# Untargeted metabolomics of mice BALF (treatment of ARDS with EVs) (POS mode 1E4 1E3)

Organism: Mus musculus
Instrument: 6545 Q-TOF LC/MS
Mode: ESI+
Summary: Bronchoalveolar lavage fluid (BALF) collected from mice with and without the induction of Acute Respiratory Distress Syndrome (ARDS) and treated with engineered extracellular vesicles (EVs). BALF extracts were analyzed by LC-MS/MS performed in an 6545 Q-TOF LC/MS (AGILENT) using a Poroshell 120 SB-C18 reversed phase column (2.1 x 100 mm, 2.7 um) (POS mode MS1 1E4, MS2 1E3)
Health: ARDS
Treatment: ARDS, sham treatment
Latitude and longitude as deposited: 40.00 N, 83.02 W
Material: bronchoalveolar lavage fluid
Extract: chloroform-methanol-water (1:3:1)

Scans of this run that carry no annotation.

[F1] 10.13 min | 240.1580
mz,intensity
58.960,23
69.068,91
80.949,26
84.961,41
88.953,42
107.085,50
124.087,75
146.922,11
167.036,10
188.905,41
189.945,18
190.008,20
190.099,12
190.203,16
203.916,17
208.136,100
221.985,23
222.033,23

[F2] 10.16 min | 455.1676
mz,intensity
72.082,13
81.068,10
167.066,7
170.998,6
196.134,6
244.999,5
254.138,6
265.087,4
283.112,4
295.066,6
331.164,5
358.925,5
367.151,5
367.182,11
368.954,4
409.291,6
423.179,4
455.168,100

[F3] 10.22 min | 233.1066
mz,intensity
69.068,46
82.980,26
98.981,16
125.987,37
131.051,26
136.931,100
140.913,29
142.981,51
152.977,19
156.950,26
160.935,19
175.089,50
182.906,18
182.962,28
187.064,25
200.945,36
205.869,29
233.106,65

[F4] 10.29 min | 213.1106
mz,intensity
56.965,23
81.069,37
84.960,100
105.030,19
113.999,45
123.013,6
134.943,18
144.979,51
147.023,33
149.129,15
162.908,20
162.934,21
180.960,41
183.018,7
194.937,21
195.070,59
195.098,9
213.113,42

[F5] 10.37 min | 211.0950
mz,intensity
58.960,82
76.924,12
83.087,62
84.959,38
88.951,57
95.084,24
133.062,73
149.061,73
149.963,46
162.979,27
164.986,43
166.942,100
168.111,56
170.933,59
178.955,10
179.025,11
192.933,29
211.092,19

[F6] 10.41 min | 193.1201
mz,intensity
84.960,100
86.993,30
116.977,29
121.928,9
122.094,16
123.044,11
128.955,18
131.007,19
132.987,33
134.077,13
151.113,26
156.962,20
160.937,43
161.019,16
161.037,5
174.989,7
175.040,20
193.117,22

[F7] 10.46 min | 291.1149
mz,intensity
84.962,2
111.007,2
113.028,8
141.148,6
145.016,3
157.055,55
199.092,2
201.044,5
201.081,42
210.147,5
228.158,2
240.882,4
240.909,4
245.107,100
272.260,3
284.132,3
291.114,14

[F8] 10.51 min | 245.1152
mz,intensity
57.068,49
83.021,28
84.994,56
113.026,41
124.990,38
142.986,26
147.940,100
148.955,46
157.054,80
176.874,44
184.171,27
194.861,56
195.070,55
198.939,19
208.923,26
209.049,39
226.908,79
227.036,38

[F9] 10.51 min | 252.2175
mz,intensity
56.055,16
58.065,46
74.931,38
84.959,100
146.969,8
174.953,38
179.993,18
190.942,17
207.980,42
208.957,47
214.944,33
215.939,25
216.935,18
220.857,42
220.886,22
221.082,16
233.909,19
234.910,15

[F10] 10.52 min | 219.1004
mz,intensity
55.018,100
84.959,60
114.094,42
114.988,37
130.950,8
134.852,11
136.929,43
139.972,23
140.067,32
154.970,47
161.921,91
168.991,94
172.935,39
183.156,32
186.933,36
187.001,63
200.990,24
219.100,24

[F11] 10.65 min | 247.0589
mz,intensity
84.960,100
140.919,81
140.945,8
143.004,49
156.988,97
157.036,7
158.931,33
170.922,38
182.967,43
183.169,7
186.914,43
196.986,8
198.148,24
214.920,67
215.112,10
216.987,51
228.940,64
228.972,7

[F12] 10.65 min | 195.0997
mz,intensity
84.960,100
85.026,10
104.991,16
118.948,17
119.011,10
134.971,10
147.023,5
147.068,9
148.958,30
162.956,5
162.975,15
163.016,12
165.075,5
176.948,6
177.028,16

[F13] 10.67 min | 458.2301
mz,intensity
126.977,1
376.298,1
396.914,1
415.067,1
427.025,1
428.282,2
435.208,8
435.716,3
438.772,2
441.721,4
441.785,1
448.761,1
458.231,100

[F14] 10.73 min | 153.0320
mz,intensity
65.039,28
75.000,20
77.019,9
88.952,100
88.977,15
88.990,10
90.994,40
93.012,8
93.033,13
102.944,20
104.957,22
105.011,63
120.954,16
121.004,40
122.968,29
133.027,10
135.020,31
138.906,7

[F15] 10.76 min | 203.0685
mz,intensity
55.055,18
82.944,6
84.960,14
98.949,7
100.988,7
104.970,28
120.953,43
122.965,7
127.013,18
136.041,6
138.935,5
138.963,18
142.012,15
152.942,7
152.980,100
153.023,4
171.018,10
186.079,11

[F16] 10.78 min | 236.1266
mz,intensity
84.960,41
84.994,2
107.072,38
144.088,11
157.980,22
170.939,27
187.918,38
187.946,6
204.003,22
204.070,33
204.889,9
212.868,37
217.942,49
218.186,14
218.937,82
232.949,10
236.128,100

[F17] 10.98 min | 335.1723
mz,intensity
140.919,11
145.020,11
174.075,11
189.042,14
201.079,26
223.063,13
239.955,12
240.115,25
245.105,11
262.127,13
277.906,15
284.929,15
284.954,17
289.133,100
321.124,14
328.164,14
328.662,18
335.172,60

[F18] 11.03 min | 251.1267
mz,intensity
80.946,10
83.023,16
84.960,5
89.057,35
130.045,13
135.071,9
149.130,15
172.915,40
188.957,14
200.964,12
200.981,17
201.003,17
201.088,35
204.906,28
208.950,21
218.972,14
218.991,22
251.126,100

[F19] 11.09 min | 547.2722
mz,intensity
83.049,5
107.052,4
189.042,5
233.068,6
277.099,10
321.128,5
414.202,10
427.204,5
471.234,4
480.247,7
480.745,6
493.747,4
502.253,21
502.763,7
515.268,7
524.269,100
524.771,41
525.268,3

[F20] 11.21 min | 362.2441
mz,intensity
100.110,16
130.048,24
210.158,14
260.117,8
269.139,7
289.202,15
298.704,30
312.907,8
334.227,12
339.239,15
343.233,85
343.310,17
352.244,82
352.742,35
353.232,9
353.737,31
360.184,9
362.243,100

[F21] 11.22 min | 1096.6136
mz,intensity
329.189,1
653.886,2
678.670,1
748.849,1
810.703,1
927.363,4
927.402,2
928.451,5
1056.681,2
1073.012,1
1080.712,2
1088.553,2
1092.446,5
1093.725,1
1093.906,2
1094.251,5
1094.439,1
1096.612,100

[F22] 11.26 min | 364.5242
mz,intensity
67.015,88
89.061,100
110.025,23
121.932,12
135.102,16
157.015,38
177.112,10
189.046,23
233.070,13
240.106,34
262.126,100
277.094,90
291.904,27
306.144,40
314.809,11
347.184,33
349.181,21
350.670,15

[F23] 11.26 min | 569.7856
mz,intensity
81.068,3
97.064,3
189.042,5
233.070,14
277.097,9
392.184,3
414.198,3
458.234,3
458.737,2
480.738,2
502.255,4
524.264,6
524.772,11
525.268,5
546.281,100
546.783,69
547.283,25
547.783,4

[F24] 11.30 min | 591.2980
mz,intensity
151.067,1
451.784,1
568.222,1
568.297,24
568.798,5
568.855,1
569.111,1
574.070,1
591.297,100

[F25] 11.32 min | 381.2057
mz,intensity
67.012,7
89.062,70
97.066,10
145.015,35
175.053,100
195.064,35
219.083,34
221.155,24
233.066,38
261.887,23
293.129,18
295.868,12
312.903,40
321.161,5
332.751,24
335.148,14
345.295,5
381.200,92

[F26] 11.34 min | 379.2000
mz,intensity
58.960,2
89.056,2
122.059,2
133.087,2
215.085,2
218.100,3
233.068,2
240.115,3
260.089,2
277.096,3
279.126,2
291.187,2
322.121,2
335.172,5
360.184,3
361.160,2
364.849,2
379.200,100

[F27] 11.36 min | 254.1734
mz,intensity
94.998,10
95.087,23
109.034,5
129.957,5
186.089,10
189.913,5
190.905,4
194.091,5
196.896,9
203.967,20
222.146,100
222.196,2
254.174,13

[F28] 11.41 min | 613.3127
mz,intensity
543.077,1
590.307,19
590.811,8
591.312,2
609.019,1
609.064,1
611.044,1
613.311,100

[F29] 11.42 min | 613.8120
mz,intensity
145.016,2
189.044,6
233.070,8
277.095,5
321.119,3
458.227,2
458.733,3
480.239,5
502.762,2
546.280,2
568.295,12
568.798,5
590.308,100
590.809,71
591.312,25

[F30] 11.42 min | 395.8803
mz,intensity
89.060,2
133.090,1
166.090,2
298.167,1
326.228,1
362.873,1
364.854,1
379.282,2
395.880,100

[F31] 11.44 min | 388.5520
mz,intensity
133.090,77
221.138,66
237.062,61
265.161,52
273.129,35
287.150,32
338.787,36
356.984,41
381.882,100
382.216,97

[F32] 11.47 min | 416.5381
mz,intensity
289.161,5
363.714,4
372.020,4
382.410,3
385.131,6
398.869,5
400.859,12
401.204,100
401.263,6
402.208,22
402.253,3
408.744,18

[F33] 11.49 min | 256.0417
mz,intensity
100.114,100
101.115,15
115.104,11
118.089,38
150.048,88
150.105,3
151.116,55
177.950,70
177.999,3
191.906,47
191.937,4
198.141,10
205.932,69
214.144,33
214.913,26
220.883,10
231.033,37

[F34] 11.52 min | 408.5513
mz,intensity
67.015,17
89.061,100
133.086,22
183.079,15
196.083,23
222.141,13
232.120,21
233.071,41
234.078,12
240.111,15
262.122,13
265.166,17
326.890,13
340.408,15
381.191,16
393.212,11
393.874,72
394.207,55

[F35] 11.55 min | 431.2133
mz,intensity
175.058,1
300.776,1
304.263,1
399.060,1
408.881,1
415.188,1
415.878,8
416.211,4
417.116,1
420.399,1
428.921,1
431.214,100

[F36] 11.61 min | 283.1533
mz,intensity
84.961,47
89.061,32
133.068,73
155.069,27
170.992,36
186.124,6
208.130,11
218.974,22
223.075,27
228.896,31
233.102,23
233.951,22
235.044,6
237.078,13
242.874,10
251.125,100
255.185,16
283.154,45

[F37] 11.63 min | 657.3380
mz,intensity
100.989,1
607.217,1
613.146,1
625.329,1
634.334,16
634.837,6
635.328,1
640.964,1
653.801,2
653.887,1
654.432,2
654.640,2
654.851,2
655.004,2
657.338,100

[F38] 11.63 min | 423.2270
mz,intensity
67.014,1
73.064,2
89.060,7
131.026,1
131.068,2
133.086,7
166.091,2
177.111,3
189.044,2
233.072,1
265.163,1
277.100,2
284.140,2
293.138,1
354.865,1
395.296,1
408.883,1
423.226,100

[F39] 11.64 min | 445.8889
mz,intensity
145.016,20
174.076,7
189.044,30
215.057,8
233.072,70
234.072,16
277.097,31
372.180,14
401.194,18
410.184,9
415.887,32
416.223,39
424.232,14
430.888,100
431.220,51
432.218,8
436.226,13
445.886,14

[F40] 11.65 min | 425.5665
mz,intensity
73.027,15
74.972,20
86.094,13
89.060,33
91.066,16
109.006,17
111.043,100
128.984,14
132.031,19
133.034,20
133.050,40
144.075,24
195.061,20
198.078,24
221.101,13
221.133,17
295.885,26
352.159,16

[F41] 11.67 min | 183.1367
mz,intensity
57.071,32
73.003,18
86.956,22
97.000,15
99.076,17
118.920,14
133.026,100
134.920,18
135.002,33
136.932,11
138.913,27
146.100,7
183.134,85

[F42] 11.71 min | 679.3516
mz,intensity
647.363,1
656.346,14
656.849,8
656.932,2
657.341,1
657.735,1
675.926,2
677.832,2
679.351,100

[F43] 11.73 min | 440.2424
mz,intensity
67.015,3
89.059,14
111.038,7
133.084,2
134.090,1
177.080,4
210.116,9
243.118,3
255.132,5
265.171,2
437.234,1
440.241,100

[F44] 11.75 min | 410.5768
mz,intensity
199.121,75
199.155,7
232.133,28
254.146,69
276.155,100
322.177,20
341.123,35
345.865,65
363.215,10
374.418,64
377.878,14
379.007,14
384.346,9
392.085,32
392.851,78
393.044,23

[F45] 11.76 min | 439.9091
mz,intensity
188.101,1
237.127,1
439.909,100

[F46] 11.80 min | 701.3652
mz,intensity
109.066,1
480.250,1
568.284,1
658.590,2
669.363,1
670.373,1
678.298,1
678.363,10
678.860,6
690.686,2
691.364,1
696.520,1
697.801,2
697.881,2
698.222,2
699.070,2
699.161,1
701.365,100

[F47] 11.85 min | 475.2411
mz,intensity
311.938,1
389.035,1
429.195,1
459.192,1
459.905,23
460.244,7
460.450,2
460.498,1
460.564,2
461.104,1
467.886,1
475.240,100

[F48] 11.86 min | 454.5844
mz,intensity
144.073,100
232.132,46
250.154,34
265.168,27
429.184,72
452.788,41

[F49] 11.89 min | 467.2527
mz,intensity
60.081,1
67.016,3
73.028,1
73.063,1
89.061,6
133.088,4
135.101,1
166.091,1
177.112,3
183.079,1
188.103,1
221.139,2
232.128,1
259.087,1
262.124,3
321.119,1
452.910,2
467.254,100

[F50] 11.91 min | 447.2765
mz,intensity
89.061,3
117.094,1
133.086,4
177.112,6
178.119,1
195.126,1
199.129,2
221.139,12
243.155,7
265.167,2
279.841,1
287.180,1
309.188,1
323.867,1
331.205,1
353.226,1
440.918,1
447.277,100

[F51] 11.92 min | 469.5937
mz,intensity
67.015,20
89.061,56
111.043,100
133.087,53
144.077,22
156.075,11
175.057,10
177.110,11
178.116,27
217.099,20
219.082,17
331.172,17
419.227,28
439.902,13
447.078,28
454.233,23
457.899,20
468.028,13

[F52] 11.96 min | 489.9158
mz,intensity
198.763,2
349.180,1
397.305,2
397.328,1
468.246,2
469.276,2
474.162,1
474.578,10
474.910,13
474.987,1
475.252,5
475.285,3
478.227,2
480.946,2
482.908,1
483.929,2
488.411,1
489.916,100

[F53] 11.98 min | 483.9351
mz,intensity
477.264,1
483.934,100

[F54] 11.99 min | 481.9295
mz,intensity
67.016,2
71.048,1
80.056,2
89.060,14
131.046,1
133.087,9
144.079,1
166.090,3
177.112,7
188.105,3
221.137,2
328.161,2
331.166,1
365.453,2
409.180,1
467.251,4
467.924,2
481.928,100

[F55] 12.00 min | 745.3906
mz,intensity
81.034,1
655.147,1
672.628,2
713.392,2
715.910,1
722.387,12
722.881,6
736.712,1
743.804,1
745.390,100

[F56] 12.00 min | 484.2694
mz,intensity
89.060,2
90.063,2
111.042,1
131.026,1
133.054,1
133.088,2
155.068,1
166.088,1
195.061,2
199.095,2
298.135,1
454.909,1
469.919,1
472.198,1
484.269,100

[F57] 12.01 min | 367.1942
mz,intensity
67.015,21
89.060,39
111.042,35
173.068,24
174.075,100
175.058,25
179.091,14
189.044,23
201.073,33
222.141,22
233.068,29
265.158,15
277.096,18
284.139,15
321.119,50
345.184,36
347.141,15
355.432,35

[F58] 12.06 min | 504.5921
mz,intensity
90.066,1
133.087,1
189.040,2
233.067,2
293.151,1
410.666,1
412.383,1
482.927,1
483.961,6
484.292,4
486.661,1
489.257,18
489.587,9
489.919,4
490.153,3
490.245,1
498.610,2
504.595,100

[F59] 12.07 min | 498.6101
mz,intensity
133.083,61
443.127,25
466.872,21
474.457,52
475.157,100

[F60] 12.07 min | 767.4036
mz,intensity
727.315,2
732.594,1
735.363,1
735.406,1
744.399,15
744.627,1
744.811,1
744.900,8
749.135,1
750.096,1
754.271,1
759.825,2
763.736,2
763.842,3
765.165,1
767.404,100
